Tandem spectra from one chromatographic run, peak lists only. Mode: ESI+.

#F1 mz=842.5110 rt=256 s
{"peaks": [[87.0514,31.6],[89.0658,67.2],[117.0948,37.6],[133.0888,100.0],[155.1023,26.1],[177.1167,80.2],[199.1307,31.3],[221.1410,32.2],[353.2176,25.9],[485.2964,28.4]]}

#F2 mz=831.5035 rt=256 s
{"peaks": [[89.0650,58.4],[124.0874,33.4],[133.0900,100.0],[155.0999,28.9],[168.1111,24.7],[177.1159,85.0],[190.1194,31.6],[221.1415,29.5],[243.1580,33.4],[265.1654,26.5]]}

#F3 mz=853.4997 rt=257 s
{"peaks": [[87.0503,21.2],[89.0658,66.6],[102.0725,38.8],[133.0894,100.0],[161.1192,19.0],[177.1153,47.3],[199.1294,14.6],[265.1655,28.1],[276.1714,15.6],[494.3008,17.6]]}

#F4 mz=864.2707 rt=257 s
{"peaks": [[87.0512,37.0],[89.0663,100.0],[102.0740,30.6],[124.0865,24.2],[133.0905,90.1],[175.1014,24.2],[177.1189,34.7],[199.1315,53.1],[221.1381,38.2],[862.0298,28.9]]}

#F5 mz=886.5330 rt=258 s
{"peaks": [[89.0664,71.8],[117.0946,21.8],[131.0723,20.9],[133.0902,100.0],[146.0977,31.3],[177.1174,55.3],[199.1285,25.4],[221.1396,41.9],[265.1665,34.6],[315.1937,21.8]]}

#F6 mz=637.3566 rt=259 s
{"peaks": [[89.0660,27.8],[133.0897,34.2],[188.1053,15.3],[222.1134,100.0],[347.1944,86.8],[348.2002,22.6],[634.3632,17.8],[635.1979,30.1],[635.3529,23.2],[635.5317,23.0]]}

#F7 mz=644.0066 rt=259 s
{"peaks": [[80.0601,16.9],[133.0904,36.2],[177.1138,25.8],[207.0571,20.5],[251.0827,20.3],[254.1433,14.0],[602.0257,14.4],[633.6688,14.8],[640.9934,16.9],[644.0056,100.0]]}

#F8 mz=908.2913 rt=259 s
{"peaks": [[89.0667,53.5],[133.0891,100.0],[134.0928,20.9],[177.1144,45.2],[199.1288,62.2],[210.1189,22.2],[221.1447,42.2],[265.1691,38.8],[527.2831,13.2],[622.0201,20.6]]}

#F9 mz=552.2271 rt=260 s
{"peaks": [[89.0649,33.6],[133.0899,36.7],[166.0927,18.2],[177.1155,20.1],[188.1051,16.9],[413.2362,31.0],[493.1913,18.6],[511.2036,25.8],[529.2091,100.0],[530.2148,22.1]]}

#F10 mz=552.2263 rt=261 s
{"peaks": [[87.0495,24.5],[89.0652,76.5],[102.0722,35.7],[124.0844,49.7],[133.0897,73.1],[177.1143,50.8],[413.2325,39.8],[511.1965,30.4],[529.2112,100.0],[530.2101,28.0]]}

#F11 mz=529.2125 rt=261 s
{"peaks": [[80.0607,23.4],[87.0504,20.8],[89.0650,84.7],[102.0718,34.5],[124.0834,65.9],[133.0694,17.4],[133.0890,100.0],[146.0952,33.9],[155.1023,25.9],[177.1151,39.0]]}

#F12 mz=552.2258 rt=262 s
{"peaks": [[89.0654,88.2],[102.0722,45.3],[124.0847,51.2],[133.0893,88.6],[177.1132,47.0],[395.2260,38.0],[413.2353,54.3],[493.1880,36.5],[511.2006,45.9],[529.2106,100.0]]}

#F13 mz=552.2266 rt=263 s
{"peaks": [[89.0660,24.2],[133.0897,41.4],[177.1148,17.8],[395.2259,23.7],[413.2347,50.6],[431.2430,18.1],[493.1902,33.2],[511.2001,34.4],[529.2100,100.0],[530.2106,26.0]]}

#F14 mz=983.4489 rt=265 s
{"peaks": [[142.9410,18.7],[357.2794,50.6],[395.2208,28.5],[413.2360,41.4],[493.1884,29.7],[511.2017,52.2],[512.2050,20.2],[529.2108,100.0],[530.2215,18.9],[885.4897,25.0]]}

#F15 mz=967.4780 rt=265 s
{"peaks": [[357.2748,6.9],[397.2685,100.0],[398.2726,26.1],[399.2781,4.9],[495.2351,11.7],[869.5202,9.5],[967.4883,9.0]]}

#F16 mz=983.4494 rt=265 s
{"peaks": [[357.2771,36.2],[413.2365,28.7],[493.1917,42.4],[494.1881,15.7],[511.2062,41.8],[512.2030,26.4],[529.2102,100.0],[530.2218,22.8],[885.4791,32.5],[886.4893,17.1]]}

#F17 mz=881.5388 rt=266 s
{"peaks": [[355.2639,58.3],[356.2636,18.9],[373.2749,100.0],[374.2739,20.3],[385.3086,24.5],[386.3145,19.4],[391.2700,17.4],[403.3186,22.9],[409.2942,44.1],[878.6754,16.7]]}

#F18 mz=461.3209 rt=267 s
{"peaks": [[81.0620,2.2],[117.0758,3.3],[155.9007,2.3],[226.0590,2.1],[239.1530,2.1],[253.1461,2.5],[313.1819,2.1],[458.3138,4.9],[458.8119,13.0],[461.3199,100.0]]}

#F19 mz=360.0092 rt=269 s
{"peaks": [[91.0612,10.8],[135.1235,9.5],[150.1438,8.1],[167.1115,7.6],[216.1842,8.9],[276.2035,9.1],[293.7704,9.5],[305.7660,7.8],[357.2688,16.3],[358.2825,100.0]]}

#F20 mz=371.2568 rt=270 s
{"peaks": [[107.0910,20.1],[159.1158,21.0],[197.1378,16.6],[247.9298,14.5],[271.9364,15.1],[335.2424,28.7],[340.0071,19.5],[348.9992,19.5],[353.2426,23.1],[371.2543,100.0]]}

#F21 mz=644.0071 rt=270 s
{"peaks": [[86.1014,7.1],[133.0899,25.3],[204.0918,12.8],[205.0886,7.3],[243.1245,10.6],[455.9776,6.9],[602.0268,10.4],[624.0737,7.4],[640.9990,10.6],[644.0022,100.0]]}

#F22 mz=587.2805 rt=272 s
{"peaks": [[133.0877,20.8],[299.1370,55.5],[343.1306,15.2],[343.1656,100.0],[346.1865,19.4],[464.2243,34.4],[465.2203,34.1],[466.2217,15.2],[585.2688,24.2],[587.2841,72.5]]}

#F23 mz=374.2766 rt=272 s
{"peaks": [[159.1197,6.4],[199.1508,6.2],[213.1656,7.2],[239.1811,9.4],[245.1546,8.5],[254.2032,7.7],[337.2516,5.7],[355.2623,100.0],[356.2646,33.4],[374.2756,9.4]]}

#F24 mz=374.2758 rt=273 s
{"peaks": [[145.1046,5.6],[185.1355,5.2],[199.1495,5.0],[239.1813,10.2],[245.1555,7.4],[254.2054,6.3],[337.2542,7.1],[355.2626,100.0],[356.2654,26.1],[374.2783,7.2]]}

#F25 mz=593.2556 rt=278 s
{"peaks": [[124.0834,7.8],[180.0998,9.7],[303.1683,9.2],[343.1646,100.0],[344.1714,30.2],[411.2042,7.9],[467.2376,16.2],[555.2527,11.1],[573.2801,15.8],[591.3118,29.5]]}

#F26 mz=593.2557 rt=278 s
{"peaks": [[140.0736,11.1],[180.1032,17.7],[303.1703,33.9],[343.1648,100.0],[344.1669,25.6],[468.2465,11.2],[555.2648,15.9],[573.2709,15.3],[591.2673,15.6],[591.3187,54.1]]}

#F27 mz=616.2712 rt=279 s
{"peaks": [[245.9386,81.7],[246.9218,65.4],[290.9270,44.0],[329.9602,45.0],[395.2258,52.4],[413.2352,100.0],[493.1938,70.1],[511.2043,90.2],[540.0021,52.1],[558.0158,51.3]]}

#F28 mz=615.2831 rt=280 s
{"peaks": [[172.9459,23.8],[213.9716,25.0],[313.1501,25.8],[395.2258,41.6],[413.2375,71.3],[431.2452,35.6],[493.1915,53.9],[511.2012,100.0],[512.2105,24.8],[529.2202,30.5]]}

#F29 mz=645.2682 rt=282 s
{"peaks": [[133.0888,20.6],[155.0971,13.3],[247.1294,12.2],[323.0305,12.2],[325.6729,9.9],[357.2781,14.3],[381.3358,9.9],[413.1826,19.8],[462.2435,11.5],[645.2765,100.0]]}

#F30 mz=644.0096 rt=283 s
{"peaks": [[133.0904,10.9],[148.0748,10.3],[463.2395,10.1],[602.0200,11.7],[603.0275,14.2],[638.2332,15.4],[640.9949,11.2],[641.2989,10.1],[641.5152,15.4],[644.0062,100.0]]}

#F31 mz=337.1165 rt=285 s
{"peaks": [[99.1234,56.9],[227.1788,44.8],[255.1738,53.4],[278.1142,58.6],[291.1530,46.6],[301.1914,53.4],[314.1609,55.2],[324.1290,44.8],[330.1144,53.4],[331.2107,100.0]]}

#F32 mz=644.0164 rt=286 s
{"peaks": [[177.1185,8.9],[249.1189,6.6],[282.2365,6.6],[424.2001,6.6],[600.2590,7.9],[602.0196,10.8],[603.0200,7.1],[622.9800,6.6],[641.4977,11.3],[644.0115,100.0]]}

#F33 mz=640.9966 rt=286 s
{"peaks": [[143.0770,20.9],[177.1214,22.6],[199.1270,38.4],[212.1398,19.2],[343.1196,23.7],[549.1755,27.7],[597.2819,19.2],[602.0155,48.6],[603.0235,20.3],[641.0004,100.0]]}

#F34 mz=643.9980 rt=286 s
{"peaks": [[124.0860,37.3],[255.0731,21.5],[349.6934,24.3],[369.9424,24.9],[541.5160,22.0],[544.3373,41.2],[582.0173,29.9],[602.0184,35.0],[641.0054,100.0],[641.5091,41.8]]}

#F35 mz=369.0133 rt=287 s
{"peaks": [[97.1057,69.1],[118.9883,63.6],[246.9196,100.0],[307.2736,61.8],[313.2976,78.2],[334.9315,69.1],[339.0056,78.2],[349.0078,74.5],[351.0012,74.5],[359.9742,61.8]]}

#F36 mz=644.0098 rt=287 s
{"peaks": [[255.9816,4.9],[304.1415,8.5],[394.7477,5.6],[531.6730,5.3],[544.3470,5.6],[560.2513,5.4],[582.2430,5.3],[602.0078,11.7],[640.9980,17.3],[644.0104,100.0]]}

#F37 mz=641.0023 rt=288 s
{"peaks": [[146.0980,31.3],[168.1143,44.7],[211.0309,23.3],[239.1557,20.0],[299.1409,24.0],[334.6911,24.7],[602.0095,32.0],[618.3499,26.7],[638.4252,21.3],[641.0016,100.0]]}

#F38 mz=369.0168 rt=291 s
{"peaks": [[85.0355,100.0],[121.1125,63.5],[173.1434,50.0],[220.9978,48.7],[254.9289,54.1],[283.9672,48.7],[331.0073,66.2],[339.0036,95.9],[358.0269,52.7],[360.0122,86.5]]}

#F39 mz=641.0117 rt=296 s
{"peaks": [[185.0409,43.4],[424.6910,31.0],[457.3983,28.3],[462.3433,31.0],[582.0247,31.9],[601.9905,31.0],[602.0356,32.7],[603.0287,32.7],[622.0323,37.2],[641.0086,100.0]]}

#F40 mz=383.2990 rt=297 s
{"peaks": [[94.0606,39.1],[151.1209,65.5],[177.1676,48.3],[314.0794,37.9],[345.0533,42.5],[351.0347,37.9],[352.0269,52.9],[352.7103,40.2],[361.0302,54.0],[383.2979,100.0]]}

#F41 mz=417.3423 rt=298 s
{"peaks": [[109.1089,22.9],[127.1180,29.1],[159.1251,23.2],[163.1515,17.4],[199.1506,19.9],[273.2268,21.1],[381.3138,100.0],[382.3225,36.4],[399.3255,78.3],[400.3307,25.7]]}

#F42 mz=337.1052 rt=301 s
{"peaks": [[136.0161,8.9],[169.0331,8.3],[209.1611,8.9],[265.1389,8.3],[275.1171,7.6],[288.0099,8.9],[299.2710,7.6],[325.1526,8.3],[330.1801,11.5],[337.1044,100.0]]}

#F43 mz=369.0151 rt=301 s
{"peaks": [[81.0777,44.3],[85.0355,100.0],[144.1076,40.9],[229.9266,39.8],[307.8757,39.8],[336.3279,56.8],[349.0075,62.5],[353.3581,47.7],[354.1407,45.5],[367.2101,58.0]]}

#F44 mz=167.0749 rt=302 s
{"peaks": [[84.9658,100.0],[102.9170,6.4],[102.9754,16.7],[105.0403,5.9],[124.0500,7.1],[125.9897,16.9],[143.9988,46.8],[149.0673,14.6],[162.0095,28.5],[167.0743,19.2]]}

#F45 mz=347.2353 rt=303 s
{"peaks": [[85.0344,34.5],[86.0376,15.4],[123.0605,86.2],[146.0639,19.1],[263.1240,12.9],[286.2206,28.2],[329.2879,11.6],[330.2111,22.6],[345.2850,100.0],[347.2403,26.0]]}

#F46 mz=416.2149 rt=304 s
{"peaks": [[92.0542,7.4],[119.0490,10.8],[119.0894,100.0],[120.0946,16.6],[135.0833,21.3],[281.1447,8.0],[348.0318,7.6],[384.0327,8.4],[399.3276,17.2],[414.3786,8.0]]}

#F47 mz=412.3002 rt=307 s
{"peaks": [[93.0747,60.8],[97.1110,48.7],[105.0756,41.9],[121.1062,100.0],[144.1061,56.8],[151.1172,43.2],[159.0008,44.6],[163.1561,63.5],[214.0636,39.2],[410.2944,94.6]]}

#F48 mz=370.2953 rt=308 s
{"peaks": [[85.0326,86.8],[245.9423,41.3],[247.9442,47.1],[311.2243,49.6],[329.0022,36.4],[339.9979,37.2],[348.9977,36.4],[360.0094,57.0],[368.2792,69.4],[370.2919,100.0]]}

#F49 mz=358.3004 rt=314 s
{"peaks": [[85.0350,32.3],[137.1369,2.3],[197.1912,2.6],[225.9792,2.1],[245.9444,2.6],[299.2256,8.6],[319.8507,2.6],[341.2542,2.4],[356.2817,4.0],[358.2959,100.0]]}

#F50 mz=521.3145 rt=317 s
{"peaks": [[439.3032,16.0],[457.3025,44.6],[458.3003,9.4],[459.3207,9.4],[469.7701,9.2],[475.3108,41.0],[476.3034,9.4],[493.3107,10.3],[519.2991,10.3],[521.3178,100.0]]}

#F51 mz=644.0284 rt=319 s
{"peaks": [[274.9424,56.9],[278.9862,56.9],[431.9515,56.9],[557.7662,56.9],[562.0533,67.2],[582.5882,58.6],[602.0358,100.0],[610.5480,70.7],[624.3441,58.6],[642.3710,56.9]]}

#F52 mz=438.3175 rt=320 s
{"peaks": [[83.0916,5.2],[107.0897,5.0],[109.1073,9.3],[121.1069,8.6],[299.2620,12.5],[383.3319,18.6],[384.3364,4.7],[401.3448,7.4],[436.3046,20.0],[438.3226,100.0]]}

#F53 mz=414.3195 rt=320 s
{"peaks": [[81.0790,6.6],[85.0354,15.7],[95.0917,8.2],[121.1085,8.9],[123.1162,6.1],[131.0881,8.2],[159.1197,9.9],[375.9967,7.2],[412.3078,100.0],[414.3217,68.1]]}

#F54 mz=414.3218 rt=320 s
{"peaks": [[85.0348,18.3],[95.0918,8.8],[109.1080,9.5],[211.2078,8.0],[239.1833,6.2],[396.2992,13.9],[397.3149,26.4],[398.3200,8.0],[412.3063,67.3],[414.3215,100.0]]}

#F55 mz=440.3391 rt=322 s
{"peaks": [[85.0335,16.8],[109.1037,8.6],[123.1196,13.0],[133.1049,7.0],[147.1221,10.3],[161.1328,7.0],[299.2677,12.5],[438.1938,9.6],[438.3235,100.0],[440.3397,36.3]]}

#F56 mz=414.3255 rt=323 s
{"peaks": [[81.0778,24.9],[85.0362,15.7],[165.1125,12.0],[281.1334,13.1],[339.2333,14.7],[381.3137,14.1],[395.2978,13.9],[397.3118,19.4],[412.3083,45.3],[414.3219,100.0]]}

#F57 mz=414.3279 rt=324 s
{"peaks": [[85.0359,25.5],[109.1062,14.5],[111.1214,9.1],[133.0696,9.7],[137.1433,7.7],[191.1836,7.9],[211.2111,7.9],[382.9638,7.9],[412.3058,42.7],[414.3220,100.0]]}

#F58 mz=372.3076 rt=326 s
{"peaks": [[85.0347,74.8],[212.9205,10.9],[243.9398,13.2],[247.9319,15.8],[269.9364,14.2],[311.2241,16.5],[349.0029,25.7],[360.0186,14.5],[370.2967,77.1],[372.3101,100.0]]}

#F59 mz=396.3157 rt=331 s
{"peaks": [[85.0352,37.2],[115.9587,5.3],[124.8729,5.7],[144.0999,5.0],[169.1169,6.0],[251.1411,5.1],[313.1839,5.0],[380.3161,5.9],[394.3056,9.8],[396.3117,100.0]]}

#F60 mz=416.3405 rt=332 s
{"peaks": [[84.0958,8.1],[133.0706,8.3],[275.2086,8.6],[294.0517,8.6],[327.1577,8.8],[399.2967,12.9],[399.3496,13.4],[401.7251,8.3],[414.3201,100.0],[416.3378,78.3]]}

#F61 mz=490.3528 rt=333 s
{"peaks": [[85.0363,18.6],[109.0975,9.7],[110.0673,13.2],[220.9340,10.7],[226.0813,10.7],[301.0147,10.7],[437.1981,12.3],[440.6969,15.1],[487.2861,16.4],[490.3503,100.0]]}

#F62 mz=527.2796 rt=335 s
{"peaks": [[88.0462,17.5],[142.0309,21.1],[142.9437,100.0],[154.9451,19.2],[155.0164,17.2],[186.0283,16.2],[253.0839,22.4],[341.3037,39.9],[342.3094,18.8],[374.2368,20.5]]}

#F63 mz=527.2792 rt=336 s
{"peaks": [[82.0258,13.4],[88.0448,31.9],[106.0559,16.1],[142.0329,16.1],[142.9420,100.0],[144.9392,13.8],[160.9525,15.4],[173.0204,13.4],[341.3022,45.0],[342.3049,19.1]]}

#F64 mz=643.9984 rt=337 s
{"peaks": [[136.9278,37.2],[154.9328,42.5],[172.9450,47.7],[190.9549,30.8],[213.9704,28.5],[521.2560,26.6],[539.2712,98.1],[557.2816,100.0],[598.3158,23.8],[616.3169,23.1]]}

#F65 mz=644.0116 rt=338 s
{"peaks": [[136.9251,28.0],[154.9389,23.7],[195.9632,24.3],[213.9690,31.6],[539.2723,93.9],[540.2750,53.9],[557.2839,45.9],[598.3119,30.6],[599.3108,23.7],[644.0121,100.0]]}

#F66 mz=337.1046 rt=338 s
{"peaks": [[121.1079,8.1],[173.0219,10.9],[175.1054,7.5],[201.0643,9.0],[261.0070,10.3],[276.8997,7.2],[291.2827,8.7],[321.2910,8.1],[335.1931,16.2],[337.1075,100.0]]}

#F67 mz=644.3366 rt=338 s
{"peaks": [[136.9256,60.3],[154.9354,60.0],[172.9463,41.4],[539.2768,100.0],[540.2747,54.0],[541.2671,32.3],[557.2789,98.0],[558.2829,30.0],[598.3153,40.6],[616.3192,26.9]]}

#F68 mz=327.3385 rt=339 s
{"peaks": [[121.1041,12.5],[213.0596,12.8],[265.1696,13.2],[288.1655,10.1],[293.1834,11.2],[310.2792,10.8],[310.3116,31.8],[311.1924,25.0],[325.3306,10.8],[327.3413,100.0]]}

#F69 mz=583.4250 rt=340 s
{"peaks": [[162.0600,18.9],[164.9219,14.3],[208.0618,13.7],[293.1815,19.8],[311.1888,52.4],[312.1947,13.7],[329.1986,65.9],[330.2050,26.6],[347.2132,28.3],[583.4259,100.0]]}

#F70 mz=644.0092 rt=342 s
{"peaks": [[136.9260,20.8],[154.9358,27.1],[172.9446,28.0],[213.9698,22.3],[539.2743,100.0],[540.2710,24.3],[557.2800,66.7],[580.2990,24.6],[598.3152,46.4],[644.0085,62.0]]}

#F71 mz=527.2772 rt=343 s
{"peaks": [[142.9037,4.6],[142.9425,100.0],[173.0220,4.4],[341.3063,12.3],[354.2950,4.2],[527.2801,21.1]]}

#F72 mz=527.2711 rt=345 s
{"peaks": [[142.9421,100.0],[144.1054,6.6],[145.0993,8.0],[149.1361,5.6],[155.0161,7.7],[160.9510,11.4],[213.1585,5.5],[261.1561,5.6],[329.9925,6.5],[341.3058,16.5]]}

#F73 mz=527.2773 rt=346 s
{"peaks": [[142.9422,100.0],[143.0328,6.9],[160.9555,7.8],[163.0449,6.9],[173.0253,7.3],[339.2935,9.0],[341.3061,40.5],[342.3049,8.9],[524.4053,10.3],[527.2783,17.3]]}

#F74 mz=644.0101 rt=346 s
{"peaks": [[136.9260,62.9],[154.9343,46.8],[172.9465,35.2],[213.9732,31.3],[539.2700,99.0],[540.2686,36.6],[557.2835,100.0],[580.2996,28.6],[598.3048,28.4],[644.0171,49.7]]}

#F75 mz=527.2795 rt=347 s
{"peaks": [[142.9137,10.3],[142.9438,100.0],[283.2400,7.6],[341.3068,31.5],[342.3117,13.6],[421.2758,12.2],[446.6691,7.5],[508.3033,6.5],[524.3046,6.9],[527.2752,26.8]]}

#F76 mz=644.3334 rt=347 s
{"peaks": [[154.9337,44.6],[172.9458,28.8],[190.9565,21.3],[521.2652,25.9],[539.2731,100.0],[540.2802,20.7],[557.2835,95.1],[558.2911,20.7],[580.2986,21.1],[598.3090,32.7]]}

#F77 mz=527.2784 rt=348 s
{"peaks": [[142.9422,100.0],[143.9412,7.7],[160.9535,10.9],[237.0295,5.1],[298.9144,6.7],[341.2783,6.3],[341.3100,29.7],[389.1288,5.4],[505.2375,4.7],[527.2842,14.6]]}

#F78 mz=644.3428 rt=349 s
{"peaks": [[136.9246,41.5],[154.9347,31.2],[190.9572,31.8],[195.9602,23.5],[213.9718,27.4],[521.2593,25.4],[539.2703,100.0],[540.2780,30.0],[557.2791,94.1],[598.3092,33.1]]}

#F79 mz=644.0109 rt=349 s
{"peaks": [[136.9252,33.7],[154.9329,23.6],[195.9630,28.3],[213.9726,35.5],[539.2738,100.0],[557.2803,94.2],[558.2841,37.8],[580.3004,28.6],[598.3101,33.2],[644.0081,64.4]]}

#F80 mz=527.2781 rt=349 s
{"peaks": [[131.0926,6.2],[142.9427,100.0],[144.9385,10.8],[341.3051,10.4],[342.3033,4.8],[354.3005,5.2],[421.2711,11.4],[435.0076,5.4],[508.2923,6.9],[527.2782,16.2]]}

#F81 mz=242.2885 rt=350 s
{"peaks": [[84.0902,9.1],[99.1220,5.9],[119.0934,11.5],[134.0757,6.2],[174.0293,7.1],[182.1085,7.1],[201.0116,5.6],[201.0858,7.1],[220.0560,5.0],[242.2852,100.0]]}

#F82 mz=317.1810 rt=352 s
{"peaks": [[136.0170,7.7],[147.0348,24.3],[149.0146,11.1],[149.0597,15.4],[156.0448,11.8],[184.0544,100.0],[193.0599,14.1],[232.9286,7.3],[281.1529,9.3],[317.1795,15.9]]}

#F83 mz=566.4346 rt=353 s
{"peaks": [[142.9426,100.0],[218.0939,10.7],[227.1757,17.2],[313.1707,10.7],[418.5107,10.7],[453.3388,17.9],[465.0147,11.3],[467.1337,10.7],[527.2799,28.9],[540.2827,13.1]]}

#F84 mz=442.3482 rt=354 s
{"peaks": [[85.0347,21.3],[145.0501,13.8],[148.1131,9.1],[239.2414,9.1],[288.9885,9.7],[299.2523,15.2],[422.2909,10.8],[428.9866,9.1],[440.3479,18.0],[442.3535,100.0]]}

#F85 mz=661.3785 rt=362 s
{"peaks": [[229.1587,12.2],[247.0985,5.9],[258.1508,7.5],[343.2175,4.9],[363.0861,7.5],[415.1306,6.9],[522.5383,5.4],[565.2333,5.9],[598.6750,4.9],[661.3760,100.0]]}

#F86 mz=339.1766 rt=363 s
{"peaks": [[110.0260,11.2],[177.0934,14.3],[186.0528,10.2],[228.0624,17.3],[295.0064,9.9],[300.2584,9.9],[324.3259,19.0],[337.1065,100.0],[337.1862,13.9],[339.1735,29.6]]}

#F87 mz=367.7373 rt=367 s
{"peaks": [[184.0770,52.6],[257.0632,37.0],[257.1402,30.4],[275.1513,100.0],[276.1562,29.6],[277.1569,69.6],[279.1642,34.1],[286.1587,34.8],[295.1672,29.6],[303.1479,31.8]]}

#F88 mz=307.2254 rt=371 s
{"peaks": [[131.0533,7.9],[160.9281,8.2],[180.9601,7.6],[201.0885,7.9],[266.1421,7.6],[274.9699,8.2],[277.1575,7.9],[284.1596,10.0],[305.1697,9.7],[307.2286,100.0]]}

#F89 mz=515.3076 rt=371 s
{"peaks": [[86.1027,21.5],[104.1115,61.3],[146.9855,23.9],[241.2869,7.3],[313.2194,7.3],[459.2534,100.0],[460.2488,9.7],[465.3191,8.2],[496.3037,8.4],[499.2827,8.0]]}

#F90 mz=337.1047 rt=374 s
{"peaks": [[133.0392,13.4],[149.0672,8.2],[184.1229,7.9],[207.1077,8.8],[213.0491,9.4],[223.9987,10.3],[235.1168,8.8],[256.9031,8.2],[319.3126,24.0],[337.1096,100.0]]}

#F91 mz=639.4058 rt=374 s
{"peaks": [[215.0928,5.3],[226.0786,6.7],[389.2910,7.7],[518.3136,5.5],[553.2963,16.4],[578.0236,7.7],[591.4263,9.1],[618.6065,7.3],[637.4973,5.9],[639.4064,100.0]]}

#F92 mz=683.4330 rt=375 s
{"peaks": [[198.9776,6.4],[361.0904,8.0],[374.6620,7.1],[402.2722,5.9],[477.1356,6.1],[508.5445,6.4],[541.2278,5.5],[662.9133,7.1],[681.4033,9.0],[683.4357,100.0]]}

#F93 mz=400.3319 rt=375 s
{"peaks": [[85.0345,100.0],[86.0393,9.1],[118.0913,6.3],[144.1052,6.6],[239.2397,8.3],[341.2708,23.1],[398.3304,8.5]]}

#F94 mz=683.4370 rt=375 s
{"peaks": [[104.1086,5.2],[177.1152,5.9],[242.2936,5.9],[353.2015,5.6],[359.3188,13.3],[434.2159,6.5],[482.1631,5.8],[570.6561,5.6],[681.2387,7.2],[683.4333,100.0]]}

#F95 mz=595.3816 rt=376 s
{"peaks": [[184.1101,5.9],[311.1484,3.6],[339.3055,6.0],[343.1761,3.9],[351.2972,3.5],[418.2551,3.6],[509.2733,7.3],[520.5179,3.4],[593.3192,4.4],[595.3817,100.0]]}

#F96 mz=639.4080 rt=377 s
{"peaks": [[321.2159,12.9],[339.2199,28.1],[341.2102,8.5],[357.2330,37.9],[411.9936,8.7],[444.7131,8.7],[486.2923,8.3],[505.2236,9.0],[606.0093,8.0],[639.4098,100.0]]}

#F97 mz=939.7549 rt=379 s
{"peaks": [[321.2119,11.5],[339.2220,47.0],[340.2253,8.6],[345.2391,12.9],[357.2325,46.6],[358.2355,9.6],[375.2423,17.4],[639.4873,100.0],[640.4905,40.8],[641.4926,8.7]]}

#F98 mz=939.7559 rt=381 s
{"peaks": [[321.2111,10.8],[339.2217,41.5],[340.2245,7.9],[345.2392,11.8],[357.2321,43.5],[358.2357,8.8],[375.2426,15.5],[639.4875,100.0],[640.4911,39.2],[641.4920,8.9]]}

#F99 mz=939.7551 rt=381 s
{"peaks": [[321.2119,10.8],[339.2218,45.7],[340.2249,9.0],[345.2383,9.6],[357.2321,45.4],[358.2355,10.3],[375.2427,17.7],[639.4882,100.0],[640.4921,40.1],[641.4940,9.1]]}

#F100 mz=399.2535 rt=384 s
{"peaks": [[85.0346,100.0],[86.0388,4.4],[144.1077,6.9],[239.2357,4.0],[341.2683,18.8],[342.2780,6.0]]}

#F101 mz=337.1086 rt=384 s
{"peaks": [[123.0975,9.1],[133.1049,5.7],[179.0687,6.9],[183.1215,6.5],[227.2640,5.7],[282.1707,7.9],[293.9424,6.1],[315.1404,6.1],[319.3110,6.3],[337.1077,100.0]]}

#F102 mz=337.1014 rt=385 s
{"peaks": [[80.0683,8.8],[131.0988,7.4],[133.0903,6.9],[175.1361,9.0],[297.9557,7.2],[319.2694,9.0],[319.3096,10.9],[321.2065,7.7],[323.2571,7.7],[337.1061,100.0]]}

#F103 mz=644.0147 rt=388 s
{"peaks": [[174.0780,9.8],[239.1134,9.5],[260.0955,12.9],[341.0205,9.5],[467.1560,12.0],[467.2669,10.5],[551.1557,9.5],[603.7266,9.5],[641.3915,11.1],[644.0113,100.0]]}

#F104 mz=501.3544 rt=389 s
{"peaks": [[81.0776,6.2],[99.9900,5.8],[184.0554,7.6],[215.1516,6.2],[280.9767,6.0],[344.2289,5.8],[355.2243,14.0],[359.2628,6.8],[499.2723,8.4],[501.3607,100.0]]}

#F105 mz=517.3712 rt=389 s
{"peaks": [[210.9603,13.3],[373.2370,15.1],[427.1988,11.1],[461.0373,9.9],[499.2974,12.7],[514.2905,10.2],[515.2868,10.5],[515.3286,11.1],[515.3611,15.1],[517.3735,100.0]]}

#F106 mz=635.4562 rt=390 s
{"peaks": [[337.1057,16.1],[337.2073,22.8],[338.1073,6.8],[355.2180,100.0],[356.2204,18.6],[357.2229,4.9],[373.2269,50.1],[374.2300,13.3],[635.4539,67.7]]}

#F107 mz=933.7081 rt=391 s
{"peaks": [[337.2071,9.8],[343.2227,24.3],[355.2163,44.4],[356.2205,9.1],[373.2280,29.3],[374.2327,5.2],[635.4574,100.0],[636.4588,39.1],[637.4617,11.2]]}

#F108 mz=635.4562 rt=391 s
{"peaks": [[166.0867,9.1],[213.0908,8.0],[337.2113,17.1],[338.2389,8.0],[355.2129,100.0],[356.2204,9.9],[357.2152,7.8],[373.2269,80.8],[374.2223,13.0],[635.4567,50.7]]}

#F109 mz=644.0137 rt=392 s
{"peaks": [[138.1001,8.9],[305.8385,10.5],[343.2219,27.7],[345.2248,10.8],[353.8618,12.0],[589.2068,12.6],[590.3119,15.4],[623.4869,11.1],[641.4200,9.8],[644.0139,100.0]]}

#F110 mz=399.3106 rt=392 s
{"peaks": [[85.0350,100.0],[86.0373,5.0],[111.1228,4.6],[144.1070,10.6],[215.7880,4.0],[229.9225,4.0],[341.2709,11.8],[376.9974,5.4],[378.0026,4.5],[399.3060,18.5]]}

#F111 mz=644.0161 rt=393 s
{"peaks": [[127.0500,8.7],[165.0462,8.4],[343.2226,9.2],[508.2691,8.7],[522.8225,9.0],[572.0009,14.1],[580.5926,9.0],[641.4101,13.0],[641.7244,12.0],[644.0099,100.0]]}

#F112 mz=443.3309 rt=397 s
{"peaks": [[155.0143,10.0],[166.0932,3.9],[173.0233,8.1],[205.9828,4.6],[254.1432,4.5],[315.2304,6.7],[326.2228,4.1],[423.3621,4.4],[441.3769,8.6],[443.3362,100.0]]}

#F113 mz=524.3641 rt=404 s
{"peaks": [[155.0155,7.6],[184.0771,100.0],[185.0770,16.4],[265.8816,8.7],[339.2981,12.1],[341.2605,9.9],[341.2979,17.8],[342.2988,7.4],[522.3405,9.5],[524.3696,47.6]]}

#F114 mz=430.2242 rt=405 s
{"peaks": [[85.0329,34.3],[158.0332,14.6],[282.1564,20.0],[337.2045,16.4],[356.1848,19.3],[384.2166,14.6],[427.3626,30.1],[428.3302,16.2],[428.3695,100.0],[430.2265,76.3]]}

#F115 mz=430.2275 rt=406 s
{"peaks": [[85.0337,36.6],[144.1059,7.7],[173.0015,7.2],[178.9519,7.2],[337.2047,16.2],[356.1681,8.3],[393.2280,8.1],[427.3676,16.2],[428.3730,100.0],[430.2259,38.9]]}

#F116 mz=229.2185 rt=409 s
{"peaks": [[81.0757,9.1],[85.1070,11.2],[89.0667,17.9],[103.0615,3.8],[103.0797,5.0],[111.0877,6.1],[117.0963,13.4],[163.1371,3.9],[182.0768,5.7],[229.2186,100.0]]}

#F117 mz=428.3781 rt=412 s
{"peaks": [[83.0862,3.7],[85.0342,70.2],[144.1069,4.4],[165.0916,4.5],[265.2532,5.2],[272.1490,3.8],[367.2758,3.8],[369.2962,3.6],[426.3587,79.3],[428.3730,100.0]]}

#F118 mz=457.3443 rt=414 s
{"peaks": [[81.0797,76.7],[149.0500,69.8],[210.9890,62.8],[269.0558,65.1],[385.2602,72.1],[386.2756,76.7],[389.2433,60.5],[413.7487,100.0],[454.3951,60.5],[455.3823,60.5]]}

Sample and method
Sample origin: Homo sapiens
Acquired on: impact
Method: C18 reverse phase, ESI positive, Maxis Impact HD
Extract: ethanol-water (9:1)
Material: feces
Clinical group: healthy
Time: day 14
Project: Malawi Legume Study
Repository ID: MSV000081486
